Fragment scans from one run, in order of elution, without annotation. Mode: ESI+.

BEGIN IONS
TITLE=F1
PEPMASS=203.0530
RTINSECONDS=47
203.0541 100
185.0827 17
169.0797 16
168.0369 13
194.1023 13
150.0621 12
155.0467 12
173.0527 12
149.0629 11
146.0403 11
187.0997 10
145.0516 10
189.1384 10
167.0462 10
191.0484 10
139.0779 9
115.0371 9
136.0536 9
END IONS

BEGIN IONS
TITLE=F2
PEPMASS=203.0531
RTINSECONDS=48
203.0516 100
187.0997 45
145.0457 32
182.0536 27
169.1055 25
193.1055 23
156.1129 22
186.0398 22
169.0876 21
154.0556 21
195.0835 21
158.1165 21
171.0838 19
173.0553 18
95.0836 17
101.0562 17
193.0739 17
107.0832 17
END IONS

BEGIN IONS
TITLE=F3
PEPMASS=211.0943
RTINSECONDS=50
211.0958 100
135.0790 23
185.0269 20
113.0942 19
182.0588 19
183.0527 19
125.0681 19
168.0110 18
175.0617 17
137.0478 17
193.0490 17
152.0583 16
200.0613 16
167.0203 16
130.0820 16
87.0805 15
107.0481 15
198.0850 15
END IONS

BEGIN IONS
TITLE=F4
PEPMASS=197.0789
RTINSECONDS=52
197.0781 100
151.1111 21
151.0335 17
98.9587 16
181.0834 15
82.0228 14
181.1185 13
145.0520 13
83.0886 12
121.0434 12
179.1041 12
109.1037 12
140.0572 12
164.0634 12
186.0613 12
155.0688 11
137.0534 11
179.0775 11
END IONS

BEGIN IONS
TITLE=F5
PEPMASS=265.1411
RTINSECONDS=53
265.1423 100
183.1011 32
209.1148 23
174.0950 21
192.1054 21
143.1111 19
103.0404 19
245.0924 19
114.0880 19
180.0953 19
200.0846 18
249.1528 18
139.0801 18
123.0883 17
141.0896 17
223.0571 17
175.0591 17
205.0069 17
END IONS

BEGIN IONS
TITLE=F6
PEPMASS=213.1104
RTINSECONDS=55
213.1103 100
167.0794 38
84.9601 36
153.0798 35
97.0653 34
193.0655 30
165.0555 30
196.1049 30
139.0402 30
110.0306 29
116.9985 29
192.0558 29
201.0870 29
133.1029 28
168.0702 28
195.1015 27
137.0990 27
187.0796 27
END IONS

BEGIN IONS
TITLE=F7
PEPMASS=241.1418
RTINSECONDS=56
223.1354 100
181.0766 96
241.1418 93
99.0451 85
213.1183 76
165.1270 71
223.1003 69
183.1002 68
93.0340 60
199.0979 60
159.0526 58
109.1066 57
199.0250 57
113.0637 56
182.0668 55
225.1517 55
123.0810 54
204.0997 54
END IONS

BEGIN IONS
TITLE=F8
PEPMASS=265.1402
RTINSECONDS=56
265.1415 100
95.0874 26
249.1174 26
185.0837 22
200.0454 21
179.0854 18
153.0527 17
149.0991 15
173.9927 15
116.0949 15
179.1040 15
209.1236 15
107.0543 14
173.0981 14
152.0558 14
109.0672 13
123.0817 13
125.0952 13
END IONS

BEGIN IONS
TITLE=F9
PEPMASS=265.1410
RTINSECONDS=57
265.1394 100
149.0385 33
249.1462 32
197.0583 30
107.0840 30
171.0838 30
184.0817 29
225.1123 29
237.0058 29
236.0672 28
255.1469 28
118.0460 28
161.0458 28
183.1065 27
197.9552 27
165.0709 26
173.0945 25
213.9668 25
END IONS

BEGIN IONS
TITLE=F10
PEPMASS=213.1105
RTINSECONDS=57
213.1118 100
187.0145 45
123.0862 41
155.1035 41
195.1010 41
83.0505 36
167.0281 36
123.0435 35
179.1103 34
107.0256 32
154.0925 32
170.9737 32
183.0500 31
195.0642 31
195.1818 31
114.0583 31
192.0752 30
125.0592 30
END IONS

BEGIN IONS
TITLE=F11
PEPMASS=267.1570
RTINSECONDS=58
267.1572 100
244.0354 21
140.9999 17
166.0430 15
245.0927 15
249.1131 14
249.1412 14
190.0664 13
143.1159 12
153.0584 12
251.1693 11
135.0906 11
226.0709 11
179.0696 11
233.0286 10
85.0591 10
91.0561 10
163.1075 10
END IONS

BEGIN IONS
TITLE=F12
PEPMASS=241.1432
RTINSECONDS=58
241.1402 100
99.0438 54
183.1000 41
165.0906 31
135.1207 24
162.0580 24
161.0725 24
205.0724 24
85.0976 23
126.9584 22
121.1003 21
181.0644 21
152.1148 21
179.1228 19
203.0645 19
111.0821 19
162.0959 18
207.1354 18
END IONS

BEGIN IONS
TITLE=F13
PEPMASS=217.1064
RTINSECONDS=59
217.1050 100
183.1031 35
188.0681 19
141.0949 18
101.0589 17
144.0426 17
185.0350 16
159.0678 16
145.0488 16
185.0427 16
137.0991 15
153.0652 15
198.0874 15
107.0893 15
99.0431 15
205.0753 14
125.0948 14
169.1166 14
END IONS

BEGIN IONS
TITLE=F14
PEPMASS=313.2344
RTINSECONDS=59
313.2368 100
183.0981 46
151.0720 16
181.0803 16
130.1297 15
294.1788 13
271.2850 13
169.1985 12
139.0567 12
184.1033 12
186.0696 12
157.0857 12
297.1562 12
153.0873 11
154.9990 11
197.0460 10
225.1004 10
112.0839 10
END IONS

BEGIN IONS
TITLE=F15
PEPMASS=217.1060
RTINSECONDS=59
217.1045 100
199.0974 32
183.1009 27
137.0222 21
181.0849 20
198.1497 19
141.0565 19
159.0860 18
143.0374 17
166.0608 17
116.0585 17
187.0904 16
199.0615 15
101.0642 15
173.0814 15
109.1004 15
194.9398 14
157.0632 14
END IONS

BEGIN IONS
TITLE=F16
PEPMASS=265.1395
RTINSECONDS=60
265.1398 100
200.0726 26
209.0947 25
155.1159 24
181.0596 23
243.0766 23
109.1025 23
113.0954 22
225.1393 22
229.1089 22
185.0810 21
187.1065 21
209.1206 21
215.0994 20
251.0195 20
149.0579 19
161.0648 19
137.0967 19
END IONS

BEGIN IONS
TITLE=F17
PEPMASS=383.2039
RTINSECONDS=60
223.0950 100
183.0973 80
225.1105 58
203.0540 57
181.0818 42
184.1018 40
181.1158 28
209.0760 27
226.0768 24
205.0752 24
224.0960 24
251.1140 24
210.0733 22
166.0864 21
95.0583 21
182.0920 21
125.0925 20
227.0439 19
END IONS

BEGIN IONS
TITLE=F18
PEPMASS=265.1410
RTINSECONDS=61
265.1408 100
171.0854 56
101.0632 54
194.1237 50
200.0417 50
99.0240 49
216.0978 49
180.0525 47
247.1771 47
152.0633 46
189.0946 46
103.0788 44
128.9892 43
167.1155 42
169.0822 42
246.2360 42
253.0838 42
179.0935 41
END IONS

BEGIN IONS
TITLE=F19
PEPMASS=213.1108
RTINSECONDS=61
202.1137 100
197.0723 88
177.1512 80
155.1110 78
163.0389 75
195.0720 75
201.0806 72
178.0918 69
126.0260 68
200.1120 68
135.0813 66
139.0778 64
192.0695 64
137.0898 63
191.0268 62
115.0776 61
152.0902 61
185.1216 61
END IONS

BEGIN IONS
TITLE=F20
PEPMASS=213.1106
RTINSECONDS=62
213.1088 100
125.9872 42
167.0708 39
194.1251 38
148.0621 35
163.0796 33
179.0643 32
194.0531 32
174.0270 32
124.1095 30
143.9997 30
199.0420 29
137.0549 29
125.0593 29
171.0639 28
172.1073 28
155.1036 27
113.0605 27
END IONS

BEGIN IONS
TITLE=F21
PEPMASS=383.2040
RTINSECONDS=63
183.1017 100
223.0932 96
225.1097 64
165.0914 29
213.1157 25
180.9995 22
203.0493 20
180.0900 17
191.0215 17
251.1321 16
239.0873 16
210.0936 16
251.1016 15
133.0282 15
203.0901 15
167.0667 14
209.0783 14
204.0801 13
END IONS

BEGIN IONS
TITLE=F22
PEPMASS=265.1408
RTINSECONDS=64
265.1418 100
99.0438 43
187.0805 32
177.0481 29
95.0487 28
244.0354 27
180.0783 27
143.1087 27
174.1004 26
179.0722 25
222.1098 25
183.1035 25
87.0453 24
207.1031 24
215.0558 24
138.0621 23
145.0512 23
199.0672 22
END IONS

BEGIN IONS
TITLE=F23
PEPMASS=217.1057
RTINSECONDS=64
217.1051 100
183.1012 56
198.1510 38
163.1118 31
141.0963 30
205.0411 29
155.0342 28
149.0434 26
155.1085 26
181.0570 26
182.0857 26
112.9886 25
83.0868 24
143.1087 24
97.0645 24
172.1438 24
166.0404 24
199.1024 24
END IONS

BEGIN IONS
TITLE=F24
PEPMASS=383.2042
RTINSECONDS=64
223.0926 100
183.0994 52
225.1123 46
203.0544 40
209.0782 33
225.0731 30
221.0788 24
197.0787 21
247.0978 20
211.0964 19
207.0816 18
156.0756 16
168.1142 16
199.1017 16
226.1094 15
204.0686 15
292.0141 14
206.0701 14
END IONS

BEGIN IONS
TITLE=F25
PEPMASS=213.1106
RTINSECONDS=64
213.1091 100
195.1026 50
151.0370 38
186.0940 38
197.1152 38
133.0488 37
137.0968 34
151.0831 33
195.1525 32
117.0760 31
125.9881 30
195.0652 28
125.0615 27
178.9711 26
176.1261 26
123.0456 26
127.0592 24
132.0897 24
END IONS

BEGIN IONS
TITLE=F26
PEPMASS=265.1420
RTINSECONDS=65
265.1413 100
191.0680 26
190.0800 25
186.1047 24
242.1631 23
178.0785 23
181.0569 23
200.0473 23
187.0824 22
195.0679 20
157.0856 20
197.0694 19
256.1450 19
207.0500 19
127.1129 19
172.0841 18
210.1568 18
249.1535 18
END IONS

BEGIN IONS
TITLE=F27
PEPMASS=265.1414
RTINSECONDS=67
265.1395 100
207.0929 31
181.0552 29
190.0636 24
202.0883 22
258.0768 21
200.0839 21
81.0713 20
130.0503 20
127.0726 20
219.1538 20
257.1259 20
149.0919 19
260.0287 19
121.0281 19
205.1179 19
177.0877 19
168.0548 18
END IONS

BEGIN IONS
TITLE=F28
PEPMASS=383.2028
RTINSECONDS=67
225.1123 100
183.0997 80
223.0946 70
181.0767 23
221.0781 20
321.2733 20
224.0912 17
207.0758 17
185.0891 16
223.0607 15
255.1056 15
339.0737 15
217.0750 15
337.1107 14
121.1003 14
95.0874 14
165.0530 14
184.1033 14
END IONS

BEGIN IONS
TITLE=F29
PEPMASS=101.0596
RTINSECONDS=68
101.0601 100
97.0282 67
79.0170 55
91.0334 31
88.0188 27
79.0400 8
83.0506 8
END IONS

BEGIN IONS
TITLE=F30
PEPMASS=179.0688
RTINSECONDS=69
179.0704 100
143.1050 44
147.0449 42
166.0557 36
98.0708 35
101.0602 33
115.9793 32
99.0438 31
167.0307 30
169.0796 29
171.0918 29
106.0386 28
126.0505 28
169.0227 28
142.0913 26
175.0276 26
143.0712 26
160.0648 26
END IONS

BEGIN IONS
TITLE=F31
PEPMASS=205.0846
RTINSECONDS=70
205.0835 100
149.0628 87
153.0922 84
187.0988 79
123.0795 73
177.0957 66
127.0816 60
169.0511 58
171.1078 56
184.0736 56
151.1527 56
152.0388 54
145.0823 53
192.0807 50
140.0807 48
148.0741 47
118.0870 46
170.1541 46
END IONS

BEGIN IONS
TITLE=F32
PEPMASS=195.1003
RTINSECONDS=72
195.0972 100
155.0317 30
107.0819 24
176.0495 23
89.0592 23
150.0206 22
163.0947 22
165.0683 22
187.0660 22
93.0705 21
119.0872 21
135.0827 21
153.0503 21
173.0291 21
177.0612 21
121.1025 20
133.0648 20
109.1025 20
END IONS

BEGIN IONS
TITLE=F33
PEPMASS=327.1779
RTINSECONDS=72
183.0989 100
184.1059 55
181.0845 44
285.2754 27
139.1082 26
125.0970 26
207.1043 26
104.1087 24
138.0457 24
187.0334 24
169.0924 24
228.0809 22
310.2130 22
107.0831 22
158.0788 22
161.0749 21
286.0755 21
127.0793 21
END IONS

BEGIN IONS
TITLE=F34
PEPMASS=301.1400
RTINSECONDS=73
301.1440 100
172.1045 49
220.0700 46
211.2101 43
109.0676 43
133.0762 42
162.0731 41
207.1444 40
102.0880 40
137.0583 39
225.0675 38
237.0700 38
269.1019 37
157.0806 36
194.0889 36
197.0443 35
211.0627 35
182.0239 34
END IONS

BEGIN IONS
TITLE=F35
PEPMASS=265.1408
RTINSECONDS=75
265.1421 100
249.1459 26
193.0822 25
189.0858 21
255.1534 20
223.0975 17
219.1068 17
243.0179 17
208.0497 16
175.0802 16
181.0584 14
208.0841 14
171.0854 14
183.0824 14
187.0308 14
162.0783 14
198.1343 14
207.1083 14
END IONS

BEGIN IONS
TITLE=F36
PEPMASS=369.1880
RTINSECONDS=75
183.0988 100
211.0939 51
209.0765 45
181.0816 36
183.0662 28
225.1079 25
184.1056 25
367.2121 23
321.0418 21
177.0323 21
223.0991 18
157.0832 17
213.1129 17
207.0930 16
221.1154 16
239.0210 16
167.0681 15
149.0944 15
END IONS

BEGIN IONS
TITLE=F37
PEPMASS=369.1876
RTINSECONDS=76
183.0998 100
209.0789 37
207.0615 23
367.2061 20
181.0811 15
208.0726 14
214.1413 13
121.1047 13
210.0869 12
235.0663 12
213.1132 11
170.0815 11
191.0626 11
292.1874 11
197.0751 11
278.1055 11
195.1235 11
288.1352 11
END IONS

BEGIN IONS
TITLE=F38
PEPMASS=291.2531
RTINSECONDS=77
151.0922 100
251.0408 60
213.0372 48
111.0842 46
231.0887 46
109.1046 43
249.0525 42
117.0910 40
229.0699 39
126.0416 38
101.0622 37
201.0997 37
138.0691 37
161.1027 37
123.0398 36
135.1160 36
230.0820 36
172.0942 34
END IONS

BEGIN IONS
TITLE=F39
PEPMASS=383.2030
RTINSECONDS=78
223.0929 100
183.0981 98
225.1092 64
225.0718 26
203.0481 21
181.0886 19
209.0815 17
226.0737 15
211.0942 15
224.0943 15
184.1005 14
335.2553 14
194.0724 13
331.2088 12
199.0808 12
276.1164 11
167.1000 11
213.0807 11
END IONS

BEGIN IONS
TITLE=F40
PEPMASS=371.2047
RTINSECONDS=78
183.0998 100
211.0949 81
209.0791 48
212.0936 25
247.0883 22
201.0552 20
213.0807 20
163.0769 20
289.1301 19
243.0735 19
261.0619 19
197.0806 18
199.1010 16
228.2071 16
235.1242 16
111.0811 16
210.0854 16
195.0969 16
END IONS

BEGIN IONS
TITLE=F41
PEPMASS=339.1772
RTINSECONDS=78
183.0990 100
181.0860 52
167.0640 29
211.1350 20
209.0815 20
127.1197 20
259.1350 19
137.0292 19
260.0767 18
133.1107 18
207.0586 18
233.0619 18
139.0731 17
179.0731 17
270.1008 17
319.0322 17
221.0532 17
323.2289 17
END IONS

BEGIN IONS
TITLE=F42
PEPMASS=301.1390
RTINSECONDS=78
301.1388 100
137.0608 92
232.0614 88
221.1153 69
299.1530 59
156.1153 41
261.0459 41
173.1363 40
222.1126 40
240.2365 39
165.1270 38
236.1801 38
268.1570 38
205.1008 37
201.1087 37
125.0925 35
163.1074 35
214.1135 35
END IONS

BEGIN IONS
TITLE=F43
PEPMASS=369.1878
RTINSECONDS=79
183.0979 100
209.0777 50
211.0978 33
287.0751 26
211.0599 25
177.0586 21
181.0533 20
207.0984 20
109.1025 19
143.1053 19
174.0925 19
367.0893 19
87.0453 18
169.0873 18
255.1310 18
171.0785 17
199.0643 17
284.1219 17
END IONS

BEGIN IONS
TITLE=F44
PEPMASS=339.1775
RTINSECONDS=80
183.0998 100
181.0830 40
111.0842 14
180.0872 13
203.1070 13
133.0854 12
159.0301 12
206.0985 12
211.0281 12
167.1257 11
165.0712 11
233.1104 11
169.0511 11
99.0477 10
129.0908 10
201.0468 10
253.0679 10
170.0192 10
END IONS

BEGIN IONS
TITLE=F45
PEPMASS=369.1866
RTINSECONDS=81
183.1001 100
209.0772 56
211.0956 28
137.1387 13
207.1045 13
209.1004 13
200.0840 13
107.0883 12
213.1301 12
263.1017 11
129.0547 11
210.0829 11
281.1641 11
171.0812 11
184.1033 11
222.0863 11
105.0725 10
224.0987 10
END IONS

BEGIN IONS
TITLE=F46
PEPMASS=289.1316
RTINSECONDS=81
289.1308 100
174.0925 57
181.0544 42
230.0774 39
89.0609 36
195.1013 33
175.0881 33
176.0575 33
198.0755 33
111.0800 32
185.0513 32
92.9554 31
123.0409 31
173.0684 31
245.0739 30
137.0595 30
214.0803 30
225.0736 29
END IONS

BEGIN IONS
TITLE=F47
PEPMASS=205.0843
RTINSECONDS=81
205.0842 100
169.0822 71
81.0749 60
185.1108 57
142.0614 54
138.0435 51
164.9943 50
118.0784 49
165.1374 46
107.0873 45
174.0637 45
145.0872 44
163.8981 43
191.1039 43
118.9984 42
143.0802 40
141.0849 39
171.0979 39
END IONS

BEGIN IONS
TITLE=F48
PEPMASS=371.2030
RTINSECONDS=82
183.0995 100
211.0938 84
209.0778 40
184.1013 36
213.1086 27
199.1023 24
212.0900 23
213.0717 23
213.0817 19
210.0782 19
210.1149 18
167.0437 18
195.0653 17
201.0966 17
83.0452 16
290.0608 16
369.2942 16
218.0811 16
END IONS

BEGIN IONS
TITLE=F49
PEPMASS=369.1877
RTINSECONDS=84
183.1003 100
211.0927 51
209.0783 48
367.2056 39
199.0912 37
225.1132 34
213.1059 28
277.0687 28
290.0876 23
189.0590 22
118.0438 22
347.0753 21
195.1018 21
305.1011 20
210.1107 20
219.0802 20
255.1215 20
288.0831 20
END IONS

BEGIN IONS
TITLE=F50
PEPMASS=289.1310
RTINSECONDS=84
289.1293 100
230.0825 48
217.0779 45
149.0652 44
287.1559 38
247.0352 37
224.0873 36
142.0452 34
129.0931 33
130.1609 32
139.0392 32
177.0507 32
231.0177 32
209.8802 32
166.1633 31
250.0912 31
123.0398 30
123.0795 30
END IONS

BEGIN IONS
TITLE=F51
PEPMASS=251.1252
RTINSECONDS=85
251.1255 100
233.0314 29
95.0844 28
87.0434 26
208.1040 20
120.0807 19
139.0754 19
187.0279 19
180.0925 19
187.1503 17
136.0674 17
172.1045 17
230.1301 17
162.0022 17
204.9982 17
215.1324 17
211.0829 16
113.0646 16
END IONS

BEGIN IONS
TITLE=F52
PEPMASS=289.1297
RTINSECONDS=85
231.0864 100
114.0901 99
171.0966 93
123.0464 92
209.0963 82
212.0680 82
230.0823 74
197.0638 70
207.1243 69
208.1040 67
130.1567 65
249.0327 65
85.1031 64
169.0759 62
263.0862 62
107.0666 62
223.0914 62
125.0947 61
END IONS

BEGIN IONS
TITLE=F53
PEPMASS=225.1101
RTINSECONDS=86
225.1095 100
183.1020 17
99.0449 14
207.1006 11
209.1137 10
186.0561 10
120.0808 9
167.0770 9
203.0873 8
181.0651 8
111.0486 8
151.0395 8
189.0865 8
149.0993 8
114.0923 7
160.0573 7
85.0628 7
151.1136 7
END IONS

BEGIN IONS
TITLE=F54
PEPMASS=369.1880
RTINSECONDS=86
183.0999 100
209.0788 91
211.0936 46
184.1017 43
207.0645 29
199.0932 29
114.0945 28
223.0916 24
237.1192 23
278.1288 23
181.0847 22
291.2300 22
326.1775 22
188.0818 21
247.0604 21
290.1216 21
104.0276 20
127.1467 20
END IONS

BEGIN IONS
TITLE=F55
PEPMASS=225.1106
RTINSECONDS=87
225.1107 100
207.1383 13
193.0656 12
99.0464 11
208.1157 11
123.0421 10
97.0678 10
209.1609 9
183.1013 9
149.0968 9
102.9960 9
149.0264 9
96.0846 9
139.0778 8
107.0882 8
133.0970 8
205.1151 8
223.0931 8
END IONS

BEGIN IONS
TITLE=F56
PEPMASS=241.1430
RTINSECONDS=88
241.1400 100
183.0986 49
135.0860 31
101.0602 29
95.0479 27
185.0784 24
196.0995 24
207.1360 24
123.0809 24
177.0878 24
154.0580 23
187.1140 23
149.0957 23
199.0989 22
137.0968 22
218.1514 22
200.9905 21
114.0902 21
END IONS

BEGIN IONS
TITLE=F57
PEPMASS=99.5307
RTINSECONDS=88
81.0660 100
END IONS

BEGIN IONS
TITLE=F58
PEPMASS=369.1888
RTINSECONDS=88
183.1008 100
209.0810 38
211.0935 33
207.0615 17
233.0772 15
220.0908 13
200.0980 13
197.1198 13
211.0582 12
241.1156 12
225.1154 12
149.0968 12
207.0988 12
175.1013 11
184.0790 11
283.1142 11
141.0886 11
247.0947 10
END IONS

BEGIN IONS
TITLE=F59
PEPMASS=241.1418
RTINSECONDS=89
241.1416 100
155.0721 37
225.1137 34
183.0996 33
100.0356 26
207.1361 26
204.1113 23
223.1515 22
158.0315 21
147.0848 21
181.0454 21
121.1026 20
144.9651 20
219.9994 20
205.1253 20
162.1011 19
81.0696 18
132.9823 18
END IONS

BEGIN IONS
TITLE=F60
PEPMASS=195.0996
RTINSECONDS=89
176.0681 100
125.0215 99
133.1016 99
177.1169 87
121.1048 84
178.0813 84
177.0587 81
133.0855 78
95.0894 75
135.1022 71
153.0529 71
182.0831 71
136.0466 69
135.0029 67
179.0928 67
179.0696 65
126.9898 64
144.0617 63
END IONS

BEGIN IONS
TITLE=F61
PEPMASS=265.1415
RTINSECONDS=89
265.1398 100
249.0204 22
223.0995 22
136.0907 20
249.1467 17
180.0916 17
101.0602 15
135.0823 15
152.1124 15
207.1417 14
246.0802 14
246.1550 14
181.0143 14
208.0842 14
97.0262 13
151.0843 13
223.0441 13
224.0191 13
END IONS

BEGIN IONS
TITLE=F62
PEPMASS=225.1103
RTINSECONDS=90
225.1103 100
189.1275 18
209.1524 16
141.0590 14
163.1075 13
160.9641 13
109.0662 13
85.0275 12
191.1122 12
193.0740 12
121.0698 12
176.0576 12
183.1025 12
101.0583 11
162.1036 11
124.0476 11
129.0683 10
81.0678 10
END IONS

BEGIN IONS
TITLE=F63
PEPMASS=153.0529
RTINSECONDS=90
153.0550 100
95.0507 36
125.0612 29
105.0705 27
82.0265 24
131.0203 23
118.0439 22
111.0843 22
125.0925 22
107.0512 18
93.0332 18
112.0860 18
130.9998 18
143.0399 16
135.0814 16
136.0745 16
93.0686 15
97.0262 13
END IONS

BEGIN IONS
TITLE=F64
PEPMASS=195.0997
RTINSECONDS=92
195.0965 100
165.0733 26
158.0788 25
113.0376 23
123.1147 22
174.0582 21
138.0597 20
97.0261 20
137.1013 20
153.0478 18
154.9648 18
183.0553 18
178.0564 18
171.0368 17
139.0214 16
99.0457 16
181.0488 16
170.0191 16
END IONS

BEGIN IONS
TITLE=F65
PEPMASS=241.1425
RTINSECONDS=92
241.1422 100
163.1098 79
183.0981 69
201.1857 56
177.0903 48
143.1062 46
172.0471 44
99.0426 41
161.1102 40
191.0817 39
223.1328 39
172.1045 37
140.0406 37
224.1646 36
126.0638 35
173.8642 35
205.9786 35
91.0314 35
END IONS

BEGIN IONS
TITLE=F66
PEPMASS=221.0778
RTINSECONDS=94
185.1207 100
221.0805 92
167.1070 52
125.0214 51
203.0939 48
163.9973 47
177.0031 46
185.0792 45
122.0604 44
202.1215 43
192.9854 42
200.0711 42
165.0616 41
141.0542 40
181.0864 38
187.0933 38
209.1234 38
198.0486 38
END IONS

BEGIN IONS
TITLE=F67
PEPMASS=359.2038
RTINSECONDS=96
183.0996 100
199.0940 46
181.0493 42
357.2622 41
200.0941 33
184.1062 31
277.1117 22
156.1411 21
97.0673 20
163.0693 20
275.0637 20
181.0798 19
204.0658 19
266.0257 19
271.1442 19
196.0994 18
222.0979 18
185.0431 18
END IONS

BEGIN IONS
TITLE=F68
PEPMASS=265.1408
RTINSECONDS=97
265.1407 100
149.0992 44
187.1054 34
180.0909 34
177.0851 30
185.0675 29
209.0545 29
184.0601 26
148.0620 26
173.1049 25
171.0889 24
83.0813 23
169.0899 23
223.0618 22
123.0773 21
201.1313 21
243.0395 21
163.0785 21
END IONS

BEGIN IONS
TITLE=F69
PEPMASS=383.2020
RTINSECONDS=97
223.0937 100
183.1001 86
225.1089 56
225.0710 25
181.0839 19
199.0925 19
224.1001 18
209.0813 16
211.0901 16
363.1273 15
247.0811 15
292.1126 14
185.1054 14
236.0488 14
239.0394 14
288.1811 14
245.0396 13
383.2047 13
END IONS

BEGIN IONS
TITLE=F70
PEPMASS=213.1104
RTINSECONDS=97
213.1115 100
195.0998 64
153.0934 63
195.0716 59
167.0730 56
197.1157 56
177.0931 54
101.0662 49
125.9903 48
83.0850 46
174.0741 44
179.0376 44
192.0642 44
155.1095 40
143.0398 38
141.0920 37
182.0562 37
149.0531 35
END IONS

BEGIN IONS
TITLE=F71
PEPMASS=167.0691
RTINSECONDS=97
167.0704 100
149.0972 46
123.0808 40
116.9631 40
120.0873 39
149.9630 33
128.0606 33
132.9181 30
122.1066 27
157.0533 27
79.0541 25
98.0708 25
109.0631 25
97.0673 24
144.9650 23
91.0561 22
105.0684 22
142.9851 22
END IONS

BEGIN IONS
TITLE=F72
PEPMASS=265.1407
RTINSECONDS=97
265.1418 100
192.0724 68
186.0903 46
231.1347 31
247.2332 26
249.1451 26
99.0438 26
195.0846 26
151.0745 25
188.0436 25
197.1253 25
199.0812 25
109.1025 25
254.1223 24
207.1000 24
163.0772 23
187.0192 22
213.0459 22
END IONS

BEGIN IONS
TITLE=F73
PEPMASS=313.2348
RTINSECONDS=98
313.2326 100
183.1007 55
129.0547 24
133.0992 23
153.0479 23
187.1232 23
159.1380 22
179.0882 21
213.0982 21
217.1278 21
271.0264 21
157.0831 20
164.0533 19
160.0824 19
295.1556 19
250.0630 18
159.1154 18
184.1124 18
END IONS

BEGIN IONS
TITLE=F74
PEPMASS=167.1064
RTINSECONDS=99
167.1049 100
83.0505 44
143.9948 44
139.0754 38
107.0865 35
100.0315 33
151.0744 33
143.9709 32
75.0442 32
131.0862 32
108.0522 31
108.0129 30
127.0367 30
126.9560 28
148.9729 27
121.1046 27
149.0947 27
115.9728 26
END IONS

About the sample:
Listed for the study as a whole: Homo sapiens, environmental samples
Instrument: maXis
Preparation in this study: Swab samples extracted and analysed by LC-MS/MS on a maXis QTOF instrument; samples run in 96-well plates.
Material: house floor surface
Study: Amazon skin and environmental samples
